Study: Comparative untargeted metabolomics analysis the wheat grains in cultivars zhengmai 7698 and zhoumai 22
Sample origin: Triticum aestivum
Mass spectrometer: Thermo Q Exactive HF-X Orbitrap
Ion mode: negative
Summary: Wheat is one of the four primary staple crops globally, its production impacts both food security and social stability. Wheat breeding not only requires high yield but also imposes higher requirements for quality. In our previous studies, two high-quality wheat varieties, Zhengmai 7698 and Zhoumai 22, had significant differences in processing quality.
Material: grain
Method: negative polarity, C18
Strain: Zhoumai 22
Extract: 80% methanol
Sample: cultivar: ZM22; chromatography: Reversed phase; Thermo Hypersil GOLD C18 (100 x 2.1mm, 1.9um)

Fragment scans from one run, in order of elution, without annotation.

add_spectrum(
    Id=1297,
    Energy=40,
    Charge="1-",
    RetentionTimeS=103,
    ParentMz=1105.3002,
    m_z=[300.9347,300.9964,301.0549,315.8587,330.7996,692.8368,711.4232,819.6303],
    y=[43,100,20,21,20,27,26,23]
)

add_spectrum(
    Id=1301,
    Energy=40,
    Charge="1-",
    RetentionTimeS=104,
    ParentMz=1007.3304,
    m_z=[92.8887,130.0614,143.9685,161.8664,217.9729,300.9738,301.0163,327.8784,474.4391,503.1702,525.0135,608.7735,709.9213,805.8267],
    y=[16,17,22,16,22,100,49,21,17,74,21,19,44,17]
)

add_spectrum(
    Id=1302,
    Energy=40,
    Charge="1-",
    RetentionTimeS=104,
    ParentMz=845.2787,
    m_z=[70.9021,215.8545,215.8798,300.9744,301.0072,525.2449],
    y=[13,100,30,17,18,13]
)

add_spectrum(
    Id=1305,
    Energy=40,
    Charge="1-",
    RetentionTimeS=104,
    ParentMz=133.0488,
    m_z=[51.8947,62.3793,72.7665,74.1967,84.0527,101.0660],
    y=[70,100,68,65,75,94]
)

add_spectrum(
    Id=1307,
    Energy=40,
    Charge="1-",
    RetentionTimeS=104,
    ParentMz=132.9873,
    m_z=[71.0133,93.0862,97.9287,115.0027],
    y=[35,9,8,100]
)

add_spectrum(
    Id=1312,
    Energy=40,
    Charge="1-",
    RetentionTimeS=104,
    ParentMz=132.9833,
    m_z=[62.0621,62.5076,74.3367,74.3416,90.4217,96.8012],
    y=[26,100,29,29,25,28]
)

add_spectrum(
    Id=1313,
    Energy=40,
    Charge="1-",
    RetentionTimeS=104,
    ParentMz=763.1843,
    m_z=[53.9758,78.9586,96.9591,96.9691,177.0941,219.2078,300.9853],
    y=[14,32,100,34,14,79,20]
)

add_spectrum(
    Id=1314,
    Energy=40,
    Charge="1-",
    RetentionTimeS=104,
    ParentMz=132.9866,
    m_z=[71.0133,115.0026,122.9412],
    y=[40,100,12]
)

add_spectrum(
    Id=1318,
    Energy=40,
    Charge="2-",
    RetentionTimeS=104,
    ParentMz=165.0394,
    m_z=[59.0130,62.5219,71.0132,72.9926,75.0075,78.9578,87.0083,89.0239,93.0333,96.9599,96.9693,101.0242,108.9375,121.0101,121.0299,129.0183,136.9327,136.9419,137.0246,147.0305,150.0334,165.0417,300.9931],
    y=[3,3,3,4,37,15,3,3,8,100,66,5,4,3,4,8,17,6,3,3,3,46,12]
)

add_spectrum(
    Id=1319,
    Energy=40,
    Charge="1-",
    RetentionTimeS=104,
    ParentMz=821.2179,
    m_z=[93.8789,133.0145,163.2060,283.7644,300.9547,301.0080,525.3845,532.3207,748.2617,784.5681],
    y=[22,42,23,25,31,100,29,26,32,28]
)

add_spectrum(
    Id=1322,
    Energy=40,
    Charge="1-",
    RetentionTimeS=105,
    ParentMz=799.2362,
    m_z=[58.0879,64.9555,115.0034,133.0147,190.0973,228.1212,259.9447,261.2151,288.1572,300.9720,301.0159,709.9384],
    y=[19,18,33,66,21,18,23,17,19,100,55,33]
)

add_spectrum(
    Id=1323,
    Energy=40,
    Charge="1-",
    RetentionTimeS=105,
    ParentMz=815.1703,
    m_z=[164.1091,300.9996,375.1212,712.5158],
    y=[10,100,9,33]
)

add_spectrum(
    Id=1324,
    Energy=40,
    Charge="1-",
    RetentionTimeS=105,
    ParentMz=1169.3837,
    m_z=[159.1307,182.1806,262.2630,300.9709,301.0142,535.8765,710.6606,710.7835],
    y=[18,19,22,100,72,20,30,33]
)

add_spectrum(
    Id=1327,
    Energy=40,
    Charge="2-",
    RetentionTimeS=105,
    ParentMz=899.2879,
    m_z=[127.2243,134.7037,215.5017,215.5280,257.0862,287.9806,300.9847,312.4669,899.2797,1348.0071],
    y=[15,15,64,100,19,19,51,16,20,18]
)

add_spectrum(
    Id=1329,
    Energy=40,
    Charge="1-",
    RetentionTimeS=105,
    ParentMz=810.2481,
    m_z=[121.9223,272.0934,300.9717,301.0153,432.2539,452.3375,540.6747,710.0615],
    y=[17,20,100,59,24,22,23,41]
)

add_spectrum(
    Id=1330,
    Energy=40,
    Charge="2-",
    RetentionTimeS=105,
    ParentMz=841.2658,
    m_z=[146.4337,217.6970,221.5779,221.5984,286.7975,300.9665,301.0165,342.5521,586.2751],
    y=[41,46,97,78,50,92,100,53,53]
)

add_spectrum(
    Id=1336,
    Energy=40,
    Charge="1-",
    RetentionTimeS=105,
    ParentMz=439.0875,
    m_z=[78.9579,96.9599,96.9693,202.9533,300.9837,304.9831,439.0927],
    y=[32,100,88,4,15,4,6]
)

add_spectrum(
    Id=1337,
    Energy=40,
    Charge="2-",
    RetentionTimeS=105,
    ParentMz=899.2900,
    m_z=[124.1847,214.3512,214.3773,300.9729,301.0119,648.1833,899.2860,1765.5436],
    y=[9,100,20,16,15,8,23,10]
)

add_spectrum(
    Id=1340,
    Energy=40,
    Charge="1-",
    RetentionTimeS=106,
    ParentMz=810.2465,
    m_z=[100.0366,244.8039,300.9884,532.8513,710.0703],
    y=[16,17,100,17,25]
)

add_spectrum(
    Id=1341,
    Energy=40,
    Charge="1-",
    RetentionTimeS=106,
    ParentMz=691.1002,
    m_z=[56.9663,57.0690,82.1162,99.9942,110.0196,133.0148,227.1669,301.0015,337.8547],
    y=[20,23,25,25,25,32,29,100,32]
)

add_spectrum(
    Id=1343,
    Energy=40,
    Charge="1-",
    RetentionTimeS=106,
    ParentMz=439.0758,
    m_z=[78.9579,96.9599,96.9693,123.9796,202.9523,261.8935,300.9725,301.0163,304.9851,313.8713,408.7844],
    y=[29,100,86,2,3,2,14,8,4,2,2]
)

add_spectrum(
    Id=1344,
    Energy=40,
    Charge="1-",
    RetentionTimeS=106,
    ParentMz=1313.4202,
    m_z=[188.9372,300.9882,427.6998,824.5729,1313.4348],
    y=[32,100,40,37,81]
)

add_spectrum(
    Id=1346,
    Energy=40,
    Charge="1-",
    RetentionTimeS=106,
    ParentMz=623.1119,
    m_z=[96.9590,182.1479,300.9711,301.0090,338.8251,396.8008,398.7037,503.1665,621.3652,623.1166],
    y=[100,20,43,48,23,26,21,35,24,49]
)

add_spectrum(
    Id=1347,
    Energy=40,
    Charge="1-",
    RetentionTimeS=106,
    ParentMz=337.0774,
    m_z=[60.9739,113.9956,174.0184,277.0600,300.9637,301.0079,337.0777],
    y=[6,9,16,17,18,38,100]
)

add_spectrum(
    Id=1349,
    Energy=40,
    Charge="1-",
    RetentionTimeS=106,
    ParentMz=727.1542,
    m_z=[120.9571,223.1043,248.1342,260.9752,300.9854,704.5027,709.1994],
    y=[14,14,13,13,100,15,23]
)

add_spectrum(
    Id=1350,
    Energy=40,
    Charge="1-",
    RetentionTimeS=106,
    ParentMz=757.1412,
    m_z=[107.1134,129.0495,162.9109,163.0738,300.9814,347.2188,709.9395],
    y=[19,17,20,15,100,20,37]
)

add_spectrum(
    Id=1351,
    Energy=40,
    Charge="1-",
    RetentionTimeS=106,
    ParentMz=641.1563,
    m_z=[71.0128,73.0514,300.9684,301.0039,602.5345,641.1644],
    y=[37,30,41,100,40,84]
)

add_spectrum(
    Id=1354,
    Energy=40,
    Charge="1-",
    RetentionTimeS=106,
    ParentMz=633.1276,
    m_z=[78.0724,242.7599,278.7800,280.8856,298.2319,300.9987,507.1932],
    y=[9,12,11,9,9,100,12]
)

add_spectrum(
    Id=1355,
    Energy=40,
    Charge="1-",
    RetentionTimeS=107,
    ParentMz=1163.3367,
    m_z=[121.8831,172.1107,204.9962,219.9919,300.9981,363.9814],
    y=[20,20,21,100,29,22]
)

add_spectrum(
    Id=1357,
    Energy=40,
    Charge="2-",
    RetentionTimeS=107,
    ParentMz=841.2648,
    m_z=[118.8670,128.5258,142.7080,300.9724,301.0164,712.4536,1083.7954],
    y=[14,13,15,100,57,57,19]
)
